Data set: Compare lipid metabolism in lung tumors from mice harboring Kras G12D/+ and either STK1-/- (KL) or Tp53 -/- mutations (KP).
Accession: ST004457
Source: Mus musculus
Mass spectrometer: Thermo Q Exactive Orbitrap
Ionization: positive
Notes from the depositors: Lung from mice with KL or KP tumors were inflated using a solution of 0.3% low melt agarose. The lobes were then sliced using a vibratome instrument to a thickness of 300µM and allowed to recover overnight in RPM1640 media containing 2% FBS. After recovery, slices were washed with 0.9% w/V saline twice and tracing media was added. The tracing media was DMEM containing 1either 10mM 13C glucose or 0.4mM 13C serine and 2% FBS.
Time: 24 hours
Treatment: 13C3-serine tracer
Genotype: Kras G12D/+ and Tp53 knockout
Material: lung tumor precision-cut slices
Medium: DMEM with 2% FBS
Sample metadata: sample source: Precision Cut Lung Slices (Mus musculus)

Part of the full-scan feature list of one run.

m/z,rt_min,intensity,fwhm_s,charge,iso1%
608.089,1.44,1.1e6,7,1,18
613.159,1.44,6.9e5,9,1,23
664.116,1.46,6.6e5,8,-,-
307.083,1.47,6.3e5,8,2,22
345.087,1.49,1.2e6,8,1,23
348.070,1.50,1.3e6,8,1,23
515.213,1.50,2.4e6,4,1,16
537.195,1.51,3.2e6,6,1,16
630.070,1.53,8.2e5,10,1,19
350.228,1.57,1.6e6,15,-,-
455.964,1.59,1.1e6,10,1,13
396.009,1.60,1.4e6,11,1,10
260.027,1.60,1.1e6,29,-,-
316.776,1.60,7.0e5,9,-,-
571.882,1.60,6.5e5,7,-,-
268.104,1.61,1.5e6,8,1,21
314.779,1.61,1.1e6,9,-,-
453.967,1.61,1.0e6,11,-,-
312.782,1.61,7.0e5,10,-,-
256.821,1.62,2.6e6,9,-,-
432.693,1.62,1.4e6,9,-,-
340.047,1.62,1.3e6,23,-,-
374.735,1.62,1.2e6,8,-,-
490.652,1.62,1.1e6,7,-,-
271.964,1.62,1.0e6,18,-,-
434.690,1.62,7.9e5,7,-,-
254.824,1.63,1.7e6,9,-,-
430.696,1.63,1.5e6,8,-,-
266.136,1.63,1.1e6,8,-,-
370.740,1.63,7.7e5,9,-,-
372.737,1.64,1.5e6,8,-,-
506.626,1.64,9.4e5,10,-,-
388.711,1.64,8.7e5,12,-,-
488.655,1.64,8.7e5,8,-,-
504.629,1.64,7.6e5,10,-,-
492.649,1.64,6.5e5,9,-,-
338.050,1.64,4.1e6,25,-,-
258.817,1.64,1.1e6,11,-,-
280.151,1.65,1.5e6,6,1,16
272.794,1.65,1.1e6,14,-,-
390.708,1.65,8.9e5,10,-,-
564.584,1.65,6.3e5,10,-,-
448.667,1.66,1.1e6,10,-,-
446.670,1.66,9.7e5,10,-,-
296.125,1.66,9.6e5,6,1,21
420.826,1.69,8.2e5,14,-,-
270.797,1.69,8.2e5,14,-,-
526.874,1.69,7.5e5,17,-,-
381.012,1.69,7.0e5,27,-,-
418.829,1.69,6.9e5,13,-,-
300.012,1.69,6.8e5,26,-,-
384.915,1.70,1.6e6,17,-,-
326.957,1.70,1.3e6,21,-,-
444.871,1.70,1.2e6,17,-,-
438.970,1.70,7.6e5,21,-,-
442.874,1.70,1.3e6,17,-,-
254.983,1.70,1.3e6,33,-,-
302.912,1.70,7.2e5,20,-,-
502.830,1.70,7.0e5,13,-,-
458.848,1.71,9.2e5,16,-,-
598.014,1.71,7.4e5,27,-,-
468.915,1.72,1.6e6,17,-,-
460.845,1.72,9.8e5,18,-,-
520.973,1.72,9.2e5,20,-,-
524.877,1.72,8.4e5,16,-,-
276.962,1.72,7.0e5,20,-,-
606.880,1.72,6.3e5,15,-,-
351.001,1.73,7.2e6,34,-,-
408.960,1.73,4.7e6,23,-,-
490.963,1.73,4.7e6,23,1,11
261.131,1.73,2.7e6,23,-,-
466.918,1.73,2.4e6,17,-,-
463.015,1.73,1.6e6,27,-,-
654.969,1.73,1.5e6,21,-,-
410.957,1.73,1.5e6,21,-,-
305.157,1.73,1.0e6,21,-,-
550.918,1.73,9.3e5,17,-,-
712.927,1.73,7.2e5,16,-,-
278.868,1.73,6.8e5,15,-,-
632.921,1.73,6.5e5,18,-,-
540.851,1.73,6.4e5,16,-,-
608.877,1.73,6.3e5,15,-,-
270.002,1.74,3.3e6,35,1,21
274.964,1.74,2.0e6,20,-,-
548.921,1.74,1.5e6,18,-,-
290.938,1.74,1.3e6,17,-,-
386.912,1.74,1.1e6,20,-,-
418.989,1.75,6.9e5,29,-,-
679.013,1.76,1.9e6,25,-,-
566.893,1.76,6.4e5,19,-,-
572.966,1.77,2.9e6,20,-,-
277.105,1.77,1.4e6,29,-,-
282.096,1.77,1.6e6,20,1,16
342.931,1.77,7.9e5,21,-,-
265.112,1.77,7.3e5,32,-,-
329.019,1.77,7.1e5,23,-,-
646.898,1.77,7.0e5,16,-,-
542.848,1.77,6.6e5,15,-,-
299.067,1.77,6.5e5,15,-,-
427.088,1.77,6.4e5,14,-,-
506.937,1.78,2.4e6,22,-,-
484.890,1.78,1.0e6,18,-,-
354.024,1.78,1.0e6,23,-,-
400.889,1.78,9.9e5,20,-,-
670.943,1.78,9.1e5,19,-,-
574.963,1.78,8.7e5,21,-,-
316.027,1.78,7.0e5,23,-,-
538.198,1.79,2.6e6,20,1,21
588.940,1.79,1.4e6,20,-,-
564.895,1.79,9.8e5,17,-,-
508.934,1.79,9.6e5,20,-,-
736.972,1.79,9.5e5,19,-,-
627.021,1.79,8.5e5,24,-,-
393.109,1.79,7.8e5,14,-,-
560.992,1.79,6.3e5,18,-,-
597.010,1.80,4.7e6,27,-,-
482.892,1.80,1.5e6,18,-,-
326.056,1.80,1.5e6,27,-,-
630.924,1.80,9.9e5,18,1,20
464.117,1.80,9.7e5,20,-,-
391.121,1.81,4.1e6,18,-,-
276.902,1.81,2.3e6,20,-,-
619.198,1.81,1.1e6,17,1,28
421.132,1.81,9.8e5,19,-,-
284.009,1.81,9.0e5,21,-,-
355.046,1.81,7.9e5,21,-,-
392.105,1.82,6.4e6,17,-,-
553.169,1.82,3.4e6,19,1,15
448.143,1.82,2.8e6,17,1,11
408.079,1.82,1.9e6,19,1,14
397.171,1.82,1.7e6,15,1,14
434.008,1.82,1.6e6,31,1,25
377.106,1.82,1.1e6,18,-,-
407.095,1.82,1.1e6,19,-,-
500.992,1.82,6.4e5,26,-,-
478.989,1.82,6.3e5,23,-,-
314.983,1.83,3.0e6,23,-,-
302.074,1.83,2.9e6,21,-,-
612.984,1.83,1.7e6,25,-,-
526.101,1.83,9.4e5,18,-,-
402.886,1.83,6.9e5,19,-,-
417.137,1.83,6.2e5,17,-,-
424.934,1.84,2.6e6,21,1,8
298.025,1.84,1.6e6,26,-,-
545.018,1.84,1.5e6,26,-,-
278.900,1.84,1.0e6,19,-,-
352.004,1.84,6.7e5,32,-,-
448.978,1.84,5.8e6,28,-,-
530.981,1.84,4.1e6,26,1,12
340.072,1.84,2.0e6,27,1,12
419.153,1.84,1.7e6,18,-,-
473.124,1.85,8.3e5,17,-,-
522.911,1.85,7.6e5,20,-,-
313.999,1.85,6.6e5,22,-,-
372.210,1.85,6.2e5,15,-,-
444.098,1.86,1.4e6,19,-,-
378.069,1.87,2.7e6,19,-,-
546.955,1.87,8.5e5,24,1,19
433.168,1.88,1.8e6,19,-,-
474.108,1.88,1.0e6,17,-,-
694.987,1.88,7.8e5,23,-,-
440.908,1.89,8.3e5,19,-,-
356.045,1.89,7.5e5,23,-,-
328.035,1.90,1.0e6,24,-,-
366.975,1.92,4.1e6,29,1,10
342.030,1.92,6.7e5,25,-,-
382.949,1.93,1.0e6,26,-,-
464.952,1.96,1.2e6,26,-,-
300.946,1.97,2.7e6,28,-,-
299.089,1.98,7.2e5,35,-,-
384.077,2.00,8.3e5,20,-,-
310.040,2.03,9.6e5,32,-,-
311.089,2.04,1.0e6,37,-,-
284.993,2.05,7.0e5,32,-,-
292.960,2.07,1.1e6,28,-,-
531.002,2.07,7.8e5,29,-,-
390.994,2.07,6.3e5,28,-,-
295.116,2.09,6.2e5,38,-,-
357.131,2.19,8.3e5,32,1,19
295.095,2.28,6.3e5,28,-,-
268.131,2.55,7.0e6,30,1,17
356.142,2.59,6.3e5,26,-,-
274.139,2.59,2.2e6,29,1,13
290.113,2.59,7.6e5,28,-,-
344.985,2.80,6.7e5,87,-,-
334.186,3.79,9.9e5,54,-,-
264.158,3.82,1.3e6,31,-,-
283.150,3.91,1.1e6,24,-,-
288.154,3.93,4.6e6,21,-,-
303.239,3.94,7.4e5,29,-,-
282.146,3.95,7.2e6,24,-,-
509.356,3.95,4.8e6,19,-,-
304.128,3.95,1.1e6,21,-,-
531.338,3.97,1.4e6,17,-,-
289.158,4.00,6.3e5,21,1,6
286.237,4.02,7.3e5,20,-,-
287.244,4.03,2.0e6,113,-,-
510.359,4.03,1.4e6,19,-,-
268.226,4.03,8.5e5,21,1,18
254.173,4.14,7.6e5,15,1,14
317.189,4.17,8.3e5,9,-,-
278.173,4.23,9.8e5,8,1,16
298.199,4.27,6.4e5,14,-,-
336.202,4.28,1.2e6,17,1,15
287.233,4.28,6.4e5,8,1,16
265.189,4.31,2.4e6,7,1,12
299.162,4.32,1.2e6,7,1,13
302.255,4.32,7.3e5,8,1,14
375.214,4.36,1.5e6,7,1,19
335.222,4.36,1.3e6,7,1,23
317.211,4.37,1.3e6,7,1,22
318.191,4.37,1.4e6,13,1,18
397.306,4.37,6.5e5,11,1,23
315.264,4.38,7.3e5,7,1,16
457.327,4.43,8.8e5,6,1,24
331.205,4.44,5.4e6,6,1,20
280.188,4.44,4.9e6,6,1,15
353.187,4.44,1.1e6,6,1,26
258.206,4.45,1.6e6,10,1,15
359.290,4.45,7.9e5,6,1,20
296.162,4.45,7.0e5,6,1,18
411.322,4.50,3.0e6,7,1,24
451.314,4.50,1.8e6,6,1,25
734.569,4.51,6.5e5,39,1,42
296.183,4.52,9.6e5,10,-,-
325.285,4.54,1.7e6,7,1,20
284.162,4.54,1.1e6,7,1,12
274.201,4.54,6.5e5,6,1,14
471.343,4.55,2.0e6,6,1,29
310.199,4.55,1.1e6,8,1,15
493.325,4.55,7.8e5,8,1,26
455.348,4.56,7.7e5,8,1,24
315.264,4.61,1.3e6,5,1,15
300.217,4.62,6.5e5,7,1,15
336.214,4.64,6.7e5,6,1,20
465.330,4.64,5.1e6,5,1,27
314.232,4.64,1.6e6,7,1,15
502.396,4.64,1.0e6,5,1,24
414.285,4.65,7.7e5,19,1,23
485.358,4.67,2.6e6,7,1,30
329.243,4.67,7.5e5,6,1,16
270.206,4.68,1.1e6,6,1,18
507.340,4.68,9.7e5,9,-,-
469.363,4.70,1.0e6,6,1,25
294.204,4.71,6.7e6,5,1,16
272.222,4.71,4.4e6,5,1,15
310.178,4.71,7.8e5,5,1,13
378.212,4.74,3.1e6,7,1,17
449.298,4.74,6.9e5,5,1,24
427.316,4.75,7.9e5,5,1,22
467.348,4.76,8.7e5,5,1,25
516.412,4.77,2.1e6,4,1,24
495.319,4.77,9.4e5,5,1,28
500.379,4.77,7.0e5,12,1,17
499.374,4.78,1.2e6,6,-,-
298.178,4.80,2.6e6,7,1,17
319.270,4.80,8.1e5,8,1,15
297.253,4.80,7.3e5,5,1,15
271.227,4.81,2.4e6,14,1,15
362.217,4.83,2.4e6,13,1,19
437.337,4.83,7.9e5,6,1,32
339.300,4.84,1.2e6,5,1,21
418.243,4.86,3.8e6,6,1,20
341.232,4.87,7.1e5,7,1,22
423.199,4.87,6.8e5,5,1,24
401.217,4.87,6.7e5,6,1,23
690.502,4.87,6.4e5,7,1,43
452.249,4.89,2.4e6,10,1,20
286.201,4.89,1.8e6,6,1,14
343.259,4.89,1.4e6,6,1,19
308.183,4.89,8.0e5,5,1,20
420.272,4.89,6.3e5,38,1,25
441.332,4.90,1.5e6,7,1,27
463.314,4.90,1.5e6,5,1,22
398.290,4.90,8.7e5,50,1,22
530.427,4.91,2.3e6,5,1,26
509.335,4.91,1.2e6,5,1,27
372.274,4.92,7.2e5,8,-,-
673.384,4.93,1.3e6,8,1,36
295.227,4.93,8.1e5,25,1,18
250.178,4.94,3.4e6,7,1,22
266.152,4.94,1.0e6,9,1,10
343.188,4.96,5.9e6,5,1,16
516.208,4.96,3.6e6,8,1,23
365.170,4.96,6.5e5,5,-,-
451.353,4.97,9.0e5,5,1,28
336.201,4.97,7.9e5,9,1,14
682.536,4.97,6.7e5,5,1,40
704.518,4.98,9.4e5,6,1,38
353.280,4.99,9.5e5,5,1,19
266.172,4.99,8.4e5,10,1,14
449.149,5.00,7.9e5,5,1,20
333.251,5.00,6.5e5,5,-,-
466.175,5.00,6.2e5,5,1,17
311.269,5.01,3.7e6,5,1,19
452.384,5.04,9.0e5,5,1,24
455.348,5.05,3.2e6,7,1,26
477.330,5.05,2.6e6,5,1,25
387.180,5.05,1.5e6,5,1,25
467.384,5.06,1.7e6,5,1,28
383.167,5.06,1.2e6,5,1,18
507.377,5.06,9.2e5,6,1,29
327.264,5.06,8.9e5,5,1,19
380.279,5.06,8.8e5,38,1,24
718.534,5.06,7.8e5,6,1,44
386.290,5.07,1.7e6,7,1,22
408.272,5.07,6.9e5,6,1,23
696.552,5.07,6.9e5,5,1,41
409.342,5.09,6.8e5,13,-,-
451.351,5.11,7.0e5,6,-,-
512.406,5.11,6.5e5,5,1,26
411.358,5.12,1.2e6,5,1,29
310.235,5.13,2.2e6,6,1,18
467.294,5.17,4.2e6,7,1,27
404.277,5.19,7.2e5,28,-,-
469.363,5.19,3.3e6,5,1,26
491.345,5.19,2.6e6,5,1,26
659.405,5.20,2.7e6,7,1,32
481.400,5.20,1.6e6,5,1,29
383.298,5.20,8.4e5,16,-,-
367.295,5.20,7.6e5,5,1,23
521.392,5.20,7.2e5,5,1,28
347.267,5.21,2.0e6,5,1,19
384.333,5.21,1.3e6,5,1,20
263.200,5.21,8.9e5,6,1,17
674.505,5.21,6.9e5,10,1,34
313.237,5.22,1.6e6,7,1,20
423.358,5.22,1.6e6,13,1,27
269.175,5.22,8.8e5,6,1,16
327.008,5.23,1.8e6,21,-,-
329.005,5.23,1.7e6,21,1,11
382.295,5.25,3.5e6,26,-,-
258.206,5.25,2.9e6,5,1,16
280.188,5.25,1.4e6,5,1,12
422.287,5.26,4.3e6,8,1,22
459.354,5.26,9.1e5,9,1,25
425.373,5.26,2.1e6,5,1,24
465.366,5.26,1.1e6,5,1,23
256.227,5.27,1.8e6,8,1,17
618.348,5.27,1.7e6,5,1,31
425.337,5.31,1.1e6,8,1,27
644.458,5.32,7.6e5,9,1,34
437.374,5.37,2.1e6,9,1,26
509.392,5.37,8.4e5,7,1,28
626.187,5.39,1.5e6,4,1,29
285.242,5.39,9.0e5,21,-,-
399.322,5.39,8.4e5,5,1,22
631.142,5.39,8.2e5,5,1,32
340.285,5.39,7.4e5,29,1,24
406.293,5.40,2.1e6,31,1,23
414.321,5.41,1.1e6,6,1,20
676.523,5.42,9.0e5,5,1,36
439.353,5.43,2.6e6,6,1,27
469.363,5.45,1.1e6,6,-,-
433.331,5.46,1.1e6,5,1,29
397.342,5.46,9.7e5,5,1,22
702.500,5.47,9.0e5,8,1,35
257.222,5.48,1.1e6,5,1,16
424.303,5.53,8.3e5,36,1,22
325.201,5.54,6.6e5,5,1,19
453.368,5.55,2.8e6,7,1,30
690.539,5.55,8.6e5,5,1,37
444.332,5.55,6.7e5,8,1,24
734.526,5.58,7.5e5,6,1,41
344.280,5.59,2.7e6,5,1,19
413.337,5.59,2.3e6,5,1,23
734.569,5.59,1.1e6,10,1,45
319.224,5.59,6.9e5,5,1,19
435.319,5.60,7.2e5,4,1,22
690.499,5.60,1.3e6,5,1,39
387.193,5.61,2.9e6,5,1,20
381.251,5.61,1.8e6,4,1,18
402.343,5.62,8.4e5,4,1,20
646.473,5.63,1.7e6,6,1,31
279.232,5.64,3.4e6,8,1,18
685.583,5.65,1.4e6,5,1,43
261.181,5.65,8.2e5,4,1,12
297.242,5.66,1.4e6,15,1,22
289.179,5.66,1.0e6,12,1,15
441.368,5.66,6.3e5,11,1,29
332.279,5.67,2.0e6,8,1,17
602.447,5.67,1.7e6,6,1,37
311.126,5.67,1.6e6,7,1,13
337.235,5.67,7.3e5,9,-,-
594.160,5.68,5.0e6,5,1,29
270.315,5.68,2.7e6,8,1,19
411.358,5.68,1.8e6,5,1,26
271.274,5.69,2.4e6,8,1,17
558.421,5.71,2.0e6,6,1,28
364.284,5.71,1.3e6,47,-,-
371.326,5.72,7.2e5,7,1,22
253.216,5.73,2.9e6,8,1,17
288.253,5.73,1.7e6,8,1,16
293.208,5.74,3.2e6,6,1,16
294.206,5.74,1.4e6,5,1,19
388.305,5.74,2.1e6,5,1,21
514.395,5.75,2.0e6,6,1,24
440.277,5.75,8.0e5,6,1,23
423.358,5.77,8.3e5,6,-,-
303.231,5.79,1.1e6,7,1,20
